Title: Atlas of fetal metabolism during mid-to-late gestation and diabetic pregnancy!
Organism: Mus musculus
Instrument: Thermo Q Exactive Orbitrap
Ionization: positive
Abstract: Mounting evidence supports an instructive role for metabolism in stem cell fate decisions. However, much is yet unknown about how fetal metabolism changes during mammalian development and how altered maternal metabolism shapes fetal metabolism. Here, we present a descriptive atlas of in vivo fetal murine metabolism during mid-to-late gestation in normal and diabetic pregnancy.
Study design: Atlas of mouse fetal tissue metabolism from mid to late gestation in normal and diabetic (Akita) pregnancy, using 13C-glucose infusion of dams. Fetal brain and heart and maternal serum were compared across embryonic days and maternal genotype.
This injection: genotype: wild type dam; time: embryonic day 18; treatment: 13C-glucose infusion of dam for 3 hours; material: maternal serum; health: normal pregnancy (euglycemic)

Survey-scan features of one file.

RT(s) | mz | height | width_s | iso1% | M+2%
1162 | 117.1386 | 5.2e3 | 287 | - | -
1165 | 252.1432 | 1.1e4 | 331 | - | -
1165 | 536.8607 | 1.1e4 | 281 | - | -
1165 | 203.0520 | 6.7e3 | 264 | - | -
1165 | 171.1724 | 5.7e3 | 54 | - | -
1165 | 280.8976 | 5.2e3 | 160 | - | -
1165 | 300.9093 | 4.4e3 | 129 | - | -
1165 | 216.1225 | 3.8e3 | 43 | - | -
1169 | 554.8112 | 7.0e3 | 268 | - | -
1169 | 101.0711 | 4.4e3 | 110 | - | -
1169 | 300.2002 | 4.2e3 | 126 | - | -
1169 | 151.0861 | 4.2e3 | 32 | - | -
1169 | 124.0391 | 4.1e3 | 161 | - | -
1169 | 336.9508 | 4.0e3 | 21 | - | -
1176 | 212.1255 | 2.9e4 | 25 | - | -
1176 | 212.1156 | 8.7e3 | 79 | - | -
1176 | 186.0448 | 4.3e3 | 18 | - | -
1179 | 152.0701 | 4.5e3 | 169 | - | -
1179 | 101.0598 | 4.1e3 | 57 | - | -
1183 | 199.9969 | 6.0e3 | 243 | - | -
1183 | 177.0853 | 4.4e3 | 64 | - | -
1183 | 157.9999 | 4.1e3 | 25 | - | -
1183 | 113.0961 | 4.0e3 | 29 | - | -
1187 | 213.0935 | 1.5e4 | 22 | - | -
1187 | 212.1377 | 9.8e3 | 79 | - | -
1187 | 221.9787 | 4.6e3 | 68 | - | -
1187 | 196.1172 | 4.2e3 | 47 | - | -
1187 | 360.8629 | 3.9e3 | 33 | - | -
1190 | 376.8999 | 4.5e3 | 25 | - | -
1194 | 422.8624 | 1.8e4 | 306 | - | -
1197 | 202.0679 | 1.9e4 | 289 | - | -
1197 | 462.8806 | 7.4e3 | 274 | - | -
1197 | 91.0539 | 4.0e3 | 50 | - | -
1201 | 143.0392 | 1.6e5 | 348 | 5 | -
1201 | 538.8371 | 1.5e4 | 267 | - | -
1201 | 274.9584 | 1.3e4 | 282 | - | -
1201 | 102.0131 | 7.9e3 | 307 | - | -
1201 | 116.1069 | 4.7e3 | 242 | - | -
1204 | 212.1278 | 4.1e4 | 74 | - | -
1204 | 458.8837 | 9.1e3 | 282 | - | -
1204 | 375.9018 | 8.0e3 | 267 | - | -
1204 | 136.0423 | 5.6e3 | 290 | - | -
1204 | 405.1977 | 5.1e3 | 227 | - | -
1204 | 279.0921 | 4.6e3 | 39 | - | -
1204 | 445.1626 | 4.5e3 | 39 | - | -
1204 | 118.0522 | 4.4e3 | 28 | - | -
1204 | 188.0913 | 4.3e3 | 107 | - | -
1204 | 119.0853 | 4.2e3 | 67 | - | -
1204 | 374.9425 | 4.2e3 | 28 | - | -
1204 | 416.9203 | 4.1e3 | 28 | - | -
1204 | 416.8710 | 4.1e3 | 61 | - | -
1211 | 299.9556 | 5.1e3 | 264 | - | -
1211 | 240.9176 | 4.7e3 | 115 | - | -
1211 | 297.9245 | 4.7e3 | 219 | - | -
1211 | 189.1224 | 4.5e3 | 246 | - | -
1211 | 225.1220 | 4.1e3 | 35 | - | -
1211 | 176.9609 | 4.0e3 | 50 | - | -
1211 | 110.0601 | 3.8e3 | 28 | - | -
1215 | 197.0163 | 1.3e5 | 282 | - | -
1215 | 195.9823 | 5.6e4 | 289 | - | -
1215 | 198.0003 | 5.6e4 | 289 | - | -
1215 | 374.9017 | 5.3e4 | 288 | - | -
1215 | 219.9820 | 5.2e4 | 289 | - | -
1215 | 297.9588 | 4.9e4 | 302 | - | -
1215 | 418.8913 | 4.8e4 | 285 | 17 | -
1215 | 378.8989 | 3.7e4 | 281 | - | -
1215 | 212.0591 | 3.6e4 | 28 | - | -
1215 | 340.9143 | 3.1e4 | 296 | - | -
1215 | 120.0234 | 2.0e4 | 311 | - | -
1215 | 222.9453 | 1.3e4 | 289 | - | -
1215 | 257.9664 | 1.3e4 | 267 | - | -
1215 | 282.9240 | 1.1e4 | 261 | - | -
1215 | 220.9243 | 1.0e4 | 292 | - | -
1215 | 221.0161 | 9.5e3 | 289 | - | -
1215 | 656.8061 | 5.2e3 | 163 | - | -
1215 | 690.7932 | 5.2e3 | 214 | - | -
1215 | 142.9382 | 4.8e3 | 114 | - | -
1215 | 453.8796 | 4.8e3 | 21 | - | -
1215 | 460.8599 | 4.6e3 | 153 | - | -
1215 | 178.9556 | 4.5e3 | 261 | - | -
1215 | 187.0958 | 4.5e3 | 85 | - | -
1215 | 168.0956 | 4.1e3 | 42 | - | -
1215 | 216.1226 | 4.0e3 | 63 | - | -
1215 | 234.9662 | 4.0e3 | 21 | - | -
1215 | 533.8822 | 3.9e3 | 84 | - | -
1215 | 335.9433 | 3.8e3 | 31 | - | -
1215 | 177.1481 | 3.6e3 | 21 | - | -
1219 | 215.0154 | 1.3e4 | 319 | - | -
1219 | 275.9422 | 1.3e4 | 282 | - | -
1219 | 180.0022 | 1.2e4 | 260 | - | -
1219 | 275.9557 | 8.0e3 | 264 | - | -
1219 | 253.9662 | 5.3e3 | 228 | - | -
1219 | 198.1484 | 3.9e3 | 21 | - | -
1222 | 454.8668 | 7.5e3 | 264 | - | -
1222 | 188.0241 | 4.1e3 | 28 | - | -
1226 | 212.0629 | 3.3e4 | 39 | - | -
1226 | 212.1736 | 2.9e4 | 96 | - | -
1226 | 290.2674 | 4.0e3 | 28 | - | -
1236 | 240.0469 | 1.2e4 | 285 | - | -
1236 | 313.9535 | 9.3e3 | 260 | - | -
1236 | 360.9007 | 8.7e3 | 254 | - | -
1236 | 138.0701 | 7.8e3 | 293 | - | -
1236 | 118.1202 | 6.0e3 | 186 | - | -
1236 | 221.9787 | 5.0e3 | 98 | - | -
1236 | 95.0606 | 4.6e3 | 105 | - | -
1236 | 391.9572 | 4.3e3 | 98 | - | -
1239 | 296.9248 | 3.9e4 | 292 | - | -
1239 | 376.9368 | 4.9e3 | 218 | - | -
1243 | 212.0108 | 3.6e4 | 60 | - | -
1243 | 239.0131 | 5.8e3 | 282 | - | -
1243 | 220.1768 | 5.4e3 | 303 | - | -
1243 | 101.0598 | 4.2e3 | 66 | - | -
1243 | 186.0447 | 3.6e3 | 38 | - | -
1247 | 275.9769 | 9.1e3 | 278 | - | -
1247 | 355.9447 | 6.6e3 | 243 | - | -
1247 | 142.9381 | 4.4e3 | 38 | - | -
1250 | 212.1027 | 2.5e4 | 130 | - | -
1250 | 213.0936 | 1.7e4 | 21 | - | -
1250 | 162.0701 | 1.7e4 | 311 | - | -
1250 | 171.0882 | 5.5e3 | 17 | - | -
1250 | 295.9658 | 3.9e3 | 35 | - | -
1254 | 191.1271 | 4.1e3 | 80 | - | -
1254 | 414.8748 | 3.4e3 | 28 | - | -
1257 | 145.0184 | 2.3e4 | 345 | - | -
1257 | 252.9899 | 5.9e3 | 189 | - | -
1261 | 212.0141 | 3.5e4 | 59 | - | -
1261 | 271.1421 | 8.9e3 | 56 | - | -
1261 | 212.1379 | 8.8e3 | 52 | - | -
1261 | 118.0525 | 4.8e3 | 42 | - | -
1264 | 242.9060 | 4.0e3 | 49 | - | -
1267 | 76.0397 | 2.6e4 | 323 | - | -
1267 | 212.0743 | 1.2e4 | 31 | - | -
1267 | 288.1945 | 4.6e3 | 84 | - | -
1267 | 198.1117 | 4.4e3 | 63 | - | -
1271 | 273.9589 | 1.1e5 | 281 | - | -
1271 | 196.9663 | 1.9e4 | 292 | - | -
1271 | 212.1156 | 9.3e3 | 31 | - | -
1271 | 316.9898 | 8.5e3 | 275 | - | -
1271 | 200.9501 | 6.2e3 | 279 | - | -
1271 | 112.0757 | 5.0e3 | 210 | - | -
1271 | 161.0916 | 4.6e3 | 63 | - | -
1271 | 175.9894 | 4.5e3 | 150 | - | -
1271 | 239.1480 | 3.8e3 | 49 | - | -
1275 | 278.9268 | 7.6e3 | 282 | - | -
1275 | 516.8553 | 5.8e3 | 218 | - | -
1275 | 191.1098 | 5.6e3 | 297 | - | -
1275 | 152.0701 | 4.3e3 | 84 | - | -
1275 | 330.2005 | 4.0e3 | 66 | - | -
1275 | 146.9798 | 3.9e3 | 31 | - | -
1275 | 154.0858 | 3.9e3 | 31 | - | -
1281 | 212.1259 | 3.9e4 | 42 | - | -
1281 | 277.9564 | 2.3e4 | 270 | - | -
1281 | 187.0956 | 4.4e3 | 38 | - | -
1285 | 168.0684 | 5.6e3 | 293 | - | -
1289 | 355.9080 | 5.1e3 | 205 | - | -
1292 | 274.9929 | 5.2e4 | 274 | - | -
1292 | 256.9825 | 1.3e4 | 288 | - | -
1292 | 174.0128 | 1.2e4 | 235 | - | -
1292 | 331.9427 | 6.6e3 | 250 | - | -
1292 | 379.8982 | 6.6e3 | 260 | - | -
1292 | 308.0896 | 6.4e3 | 243 | - | -
1292 | 148.0963 | 6.0e3 | 321 | - | -
1292 | 238.1789 | 4.5e3 | 24 | - | -
1292 | 335.1559 | 4.0e3 | 38 | - | -
1292 | 206.1018 | 3.9e3 | 66 | - | -
1292 | 141.0654 | 3.7e3 | 21 | - | -
1296 | 351.9358 | 7.6e4 | 273 | - | -
1296 | 212.1763 | 4.1e4 | 90 | - | -
1296 | 198.0159 | 6.2e3 | 279 | - | -
1296 | 118.1203 | 5.4e3 | 94 | - | -
1296 | 118.0498 | 4.7e3 | 107 | - | -
1296 | 189.1479 | 4.5e3 | 62 | - | -
1296 | 225.1221 | 4.4e3 | 52 | - | -
1296 | 213.9949 | 4.1e3 | 147 | - | -
1296 | 221.0731 | 4.0e3 | 38 | - | -
1299 | 142.0051 | 2.9e4 | 293 | - | -
1299 | 188.1751 | 1.8e4 | 101 | - | -
1299 | 334.9595 | 6.8e3 | 242 | - | -
1299 | 126.0547 | 6.4e3 | 289 | - | -
1299 | 258.1557 | 5.9e3 | 239 | - | -
1299 | 466.9260 | 5.5e3 | 156 | - | -
1299 | 460.8598 | 4.0e3 | 59 | - | -
1299 | 161.0496 | 4.0e3 | 173 | - | -
1299 | 236.1115 | 3.9e3 | 38 | - | -
1299 | 198.1484 | 3.6e3 | 35 | - | -
1299 | 427.9304 | 3.5e3 | 28 | - | -
1302 | 212.1304 | 3.2e4 | 45 | - | -
1302 | 212.0634 | 3.0e4 | 24 | - | -
1302 | 347.9798 | 1.1e4 | 249 | - | -
1302 | 315.0784 | 7.8e3 | 246 | - | -
1302 | 223.9791 | 7.3e3 | 282 | - | -
1302 | 338.8932 | 6.5e3 | 258 | - | -
1302 | 202.1064 | 5.5e3 | 314 | - | -
1302 | 359.9163 | 5.0e3 | 179 | - | -
1302 | 212.1202 | 4.9e3 | 24 | - | -
1302 | 185.0916 | 3.7e3 | 59 | - | -
1306 | 171.1719 | 6.2e3 | 87 | - | -
1306 | 199.0134 | 5.1e3 | 200 | - | -
1306 | 656.8065 | 4.6e3 | 41 | - | -
1306 | 124.0391 | 4.6e3 | 132 | - | -
